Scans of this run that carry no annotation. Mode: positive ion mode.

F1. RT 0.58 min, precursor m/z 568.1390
(550.127 11);(475.092 10);(421.084 34);(306.073 15);(288.066 9);
(271.022 10);(245.057 31);(244.049 8);(243.045 38);(235.021 21);
(231.045 76);(177.033 100);(170.028 9);(142.033 9);(140.016 7);
(136.040 18);(131.045 7);(130.050 23)

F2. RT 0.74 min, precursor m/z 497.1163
(438.154 4);(437.153 14);(428.034 8);(348.070 13);(330.061 3);
(294.103 3);(293.101 9);(261.126 10);(259.111 4);(231.042 7);
(184.098 4);(177.034 15);(159.058 4);(157.047 3);(142.087 4);
(137.064 8);(136.062 100);(130.049 9)

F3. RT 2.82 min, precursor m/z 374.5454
(244.092 7);(243.087 100);(216.077 22);(200.083 9);(198.067 8);
(175.086 3);(172.087 22);(169.129 3);(169.073 3);(159.091 3);
(147.113 3);(136.076 3);(129.102 4);(127.080 3)

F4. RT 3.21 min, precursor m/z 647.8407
(647.841 100);(539.790 4);(520.794 4);(520.297 11);(519.786 11);
(476.269 4);(425.210 5);(368.229 5);(326.134 4);(316.156 6);
(257.114 9);(175.076 5);(143.087 7);(142.085 12);(114.093 18)

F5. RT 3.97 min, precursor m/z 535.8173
(534.264 5);(520.270 16);(503.259 5);(502.260 24);(484.247 20);
(482.291 7);(480.280 10);(462.266 18);(413.269 9);(356.264 5);
(337.255 13);(319.242 6);(208.063 7);(177.112 5);(148.005 100);
(133.086 5);(126.022 13)

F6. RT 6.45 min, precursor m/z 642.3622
(607.337 6);(606.346 11);(588.334 11);(560.315 6);(559.315 10);
(558.319 39);(540.306 17);(340.293 25);(339.290 100);(294.072 7);
(220.036 7);(206.101 6);(188.091 35);(152.069 25);(140.071 11);
(122.059 6)

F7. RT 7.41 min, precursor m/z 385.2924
(385.293 100);(325.333 4);(324.329 16)

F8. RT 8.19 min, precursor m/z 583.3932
(583.893 78);(583.394 100)

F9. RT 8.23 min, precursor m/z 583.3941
(583.395 100);(505.326 3)

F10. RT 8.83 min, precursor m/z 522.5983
(522.598 100);(507.413 4);(135.002 4)

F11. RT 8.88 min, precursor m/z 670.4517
(670.456 100);(283.264 4)

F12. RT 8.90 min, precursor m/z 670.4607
(670.957 91);(670.454 100)

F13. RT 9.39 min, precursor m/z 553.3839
(553.381 98);(551.635 55);(551.365 5);(550.630 100);(184.886 4)

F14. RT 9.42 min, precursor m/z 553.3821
(553.380 56);(551.632 60);(550.629 100);(299.308 4);(298.349 4);
(282.281 5)

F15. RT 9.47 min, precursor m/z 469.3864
(469.387 100);(467.539 30);(466.535 61);(270.314 2)

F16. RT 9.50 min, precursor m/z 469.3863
(469.388 36);(467.536 55);(466.537 100);(242.283 4)

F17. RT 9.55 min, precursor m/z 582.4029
(582.404 100)

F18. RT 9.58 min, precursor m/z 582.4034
(582.403 100);(581.376 2)

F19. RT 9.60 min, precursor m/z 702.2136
(430.087 9);(429.088 28);(371.102 32);(360.025 11);(359.029 54);
(357.068 23);(356.071 39);(355.071 100);(341.019 14);(300.061 14);
(299.062 56);(297.085 9);(285.011 35);(281.049 14);(266.997 9);
(225.042 18);(224.065 10);(223.065 44)

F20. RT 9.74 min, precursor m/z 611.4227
(611.423 100)

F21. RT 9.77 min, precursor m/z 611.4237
(611.423 100);(609.340 2)

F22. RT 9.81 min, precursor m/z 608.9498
(609.368 100)

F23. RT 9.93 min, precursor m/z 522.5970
(522.597 100);(190.901 7)

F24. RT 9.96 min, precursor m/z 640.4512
(640.443 100);(477.223 3)

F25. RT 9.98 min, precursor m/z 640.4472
(640.446 100);(173.157 2)

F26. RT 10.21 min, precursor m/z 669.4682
(669.967 68);(669.466 100)

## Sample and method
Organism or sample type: Mus musculus
Acquired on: impact
Preparation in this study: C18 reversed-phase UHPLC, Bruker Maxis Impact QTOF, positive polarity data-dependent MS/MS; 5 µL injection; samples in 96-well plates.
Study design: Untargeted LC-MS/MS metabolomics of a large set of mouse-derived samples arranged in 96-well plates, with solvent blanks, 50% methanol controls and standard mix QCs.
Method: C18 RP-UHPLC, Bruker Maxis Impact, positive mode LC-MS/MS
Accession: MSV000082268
